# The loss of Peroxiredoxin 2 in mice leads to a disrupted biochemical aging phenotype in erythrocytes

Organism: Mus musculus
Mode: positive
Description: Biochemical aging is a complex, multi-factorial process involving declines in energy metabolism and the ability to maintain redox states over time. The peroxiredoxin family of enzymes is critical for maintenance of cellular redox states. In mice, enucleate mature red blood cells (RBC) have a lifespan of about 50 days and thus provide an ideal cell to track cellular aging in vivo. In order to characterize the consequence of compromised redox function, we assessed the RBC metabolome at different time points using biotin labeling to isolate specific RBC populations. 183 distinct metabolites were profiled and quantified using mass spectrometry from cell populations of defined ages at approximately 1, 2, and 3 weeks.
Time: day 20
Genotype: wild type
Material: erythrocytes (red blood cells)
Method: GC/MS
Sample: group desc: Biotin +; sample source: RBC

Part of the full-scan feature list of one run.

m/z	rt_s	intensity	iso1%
146.0	835	6.7e4	-
149.1	835	7.1e4	-
298.7	835	6.0e4	-
129.1	835	6.0e4	-
340.6	836	6.6e4	-
429.2	836	9.4e4	-
342.1	836	9.3e4	-
135.0	837	6.7e4	-
265.0	837	9.5e4	-
326.9	838	8.3e4	-
324.6	838	6.4e4	-
149.3	838	5.9e4	-
132.7	838	1.1e5	-
220.7	838	5.9e4	-
95.7	839	1.2e5	-
191.1	839	1.9e5	-
267.2	840	1.3e5	-
205.9	840	1.5e5	-
176.9	840	6.8e4	-
71.7	840	6.2e4	-
280.7	840	1.2e5	-
74.1	840	1.2e5	-
149.1	841	8.6e4	-
145.2	841	6.9e4	-
72.0	841	9.6e4	-
146.2	841	8.3e4	-
343.0	841	6.0e4	-
81.3	842	6.1e4	-
146.6	842	1.2e5	-
135.1	842	7.0e4	-
102.9	842	6.1e4	-
430.2	842	7.6e4	-
415.1	843	8.1e4	-
59.0	843	7.1e4	-
93.1	844	6.6e4	-
55.1	844	7.0e4	-
72.3	844	9.5e4	-
266.8	845	9.0e4	-
192.1	845	7.4e4	-
192.7	845	1.1e5	-
221.2	845	9.9e4	-
149.1	845	8.6e4	-
429.2	846	1.4e5	41
145.1	846	7.4e4	-
327.1	846	1.1e5	-
194.2	846	6.4e4	-
72.5	847	2.4e5	-
131.1	847	6.2e4	-
133.4	847	1.1e5	-
146.4	847	1.1e5	-
77.1	847	6.4e4	-
130.8	847	6.1e4	-
96.5	848	1.1e5	-
266.3	848	8.4e4	-
399.2	848	6.4e4	-
284.2	848	5.9e4	-
249.2	848	6.7e4	-
146.7	849	1.9e5	-
299.2	849	1.1e5	-
204.3	849	6.6e4	-
163.0	849	5.9e4	-
280.3	849	6.1e4	-
205.9	850	1.3e5	-
189.0	850	5.9e4	-
119.1	850	7.0e4	-
355.1	850	1.3e5	-
205.0	850	9.6e4	-
325.1	851	1.0e5	-
279.9	851	8.5e4	-
221.1	851	1.7e5	-
328.3	852	6.8e4	-
133.7	852	6.0e4	-
265.1	852	8.5e4	-
209.9	852	5.9e4	-
116.8	852	6.1e4	-
340.6	853	1.3e5	-
115.1	853	8.5e4	-
324.5	853	7.3e4	-
135.1	853	6.3e4	-
430.0	853	6.1e4	-
146.1	854	7.8e4	-
72.3	854	1.5e5	-
177.1	855	9.7e4	-
299.3	855	1.2e5	-
283.2	855	1.2e5	-
280.4	855	1.2e5	-
343.1	855	6.8e4	-
327.3	855	6.5e4	-
135.1	855	9.1e4	-
96.7	855	6.8e4	-
190.3	856	7.2e4	-
120.0	856	5.9e4	-
266.8	856	9.7e4	-
129.0	856	8.7e4	-
203.9	856	6.3e4	-
131.1	856	9.3e4	-
149.1	857	7.5e4	-
134.0	857	6.0e4	-
415.1	857	9.3e4	-
190.4	857	7.4e4	-
268.2	858	6.2e4	-
179.1	858	7.2e4	-
148.1	858	1.5e5	-
340.2	858	8.3e4	-
132.2	858	7.0e4	-
247.5	858	6.9e4	-
325.1	859	1.2e5	-
59.1	859	9.6e4	-
249.1	859	8.9e4	-
95.0	859	7.1e4	-
129.3	859	6.7e4	-
264.6	859	6.0e4	-
93.0	859	8.4e4	-
268.1	859	6.7e4	-
341.7	860	1.0e5	-
131.0	860	8.7e4	-
298.9	860	7.1e4	-
211.2	860	6.1e4	-
326.2	860	6.0e4	-
355.2	860	1.4e5	35
266.7	860	7.2e4	-
265.1	860	9.6e4	-
179.0	860	7.6e4	-
280.0	860	7.2e4	-
132.6	860	1.6e5	-
430.2	860	8.3e4	-
210.1	860	6.4e4	-
204.4	861	8.0e4	-
118.7	861	6.3e4	-
279.6	861	6.3e4	-
117.2	861	6.6e4	-
72.3	861	2.2e5	-
343.1	862	1.1e5	-
415.1	862	7.7e4	-
81.2	862	6.8e4	-
340.5	862	1.7e5	-
205.3	862	1.2e5	-
357.0	862	6.0e4	-
354.7	862	6.6e4	-
253.1	862	6.1e4	-
115.0	862	6.7e4	-
190.2	862	6.6e4	-
71.2	862	6.1e4	-
96.0	863	1.9e5	-
146.0	863	1.1e5	-
77.0	863	8.5e4	-
325.9	863	6.4e4	-
189.2	863	6.3e4	-
356.3	863	5.9e4	-
283.1	863	1.2e5	-
315.1	863	6.7e4	-
129.0	863	6.0e4	-
177.1	864	8.0e4	-
280.4	864	1.5e5	-
204.8	864	9.2e4	-
299.2	864	9.0e4	-
339.2	864	6.8e4	-
97.1	864	8.4e4	-
230.3	864	6.0e4	-
327.0	865	1.5e5	-
415.2	865	8.0e4	-
197.3	865	6.2e4	-
192.1	865	9.4e4	-
267.3	866	1.2e5	-
339.7	866	8.4e4	-
249.0	866	9.4e4	-
401.0	866	6.1e4	-
250.1	867	6.9e4	-
55.1	867	6.7e4	-
204.2	867	7.2e4	-
269.2	868	6.9e4	-
132.3	868	8.2e4	-
190.3	868	7.4e4	-
251.1	868	7.4e4	-
430.4	868	6.2e4	-
117.1	869	7.3e4	-
119.3	869	6.5e4	-
340.7	869	2.5e5	-
223.1	869	7.0e4	-
78.0	869	6.4e4	-
204.7	870	1.2e5	-
129.1	870	7.2e4	-
103.2	870	5.9e4	-
59.1	870	1.0e5	-
146.3	870	9.4e4	-
326.5	870	8.7e4	-
134.1	870	6.8e4	-
132.7	870	1.2e5	-
149.1	870	7.4e4	-
430.3	870	6.0e4	-
132.1	870	1.0e5	-
178.1	870	6.6e4	-
97.0	871	6.5e4	-
55.0	871	7.6e4	-
401.1	871	6.0e4	-
203.1	871	6.0e4	-
428.8	871	9.8e4	-
267.3	871	8.8e4	-
118.9	871	8.3e4	-
280.5	872	2.4e5	-
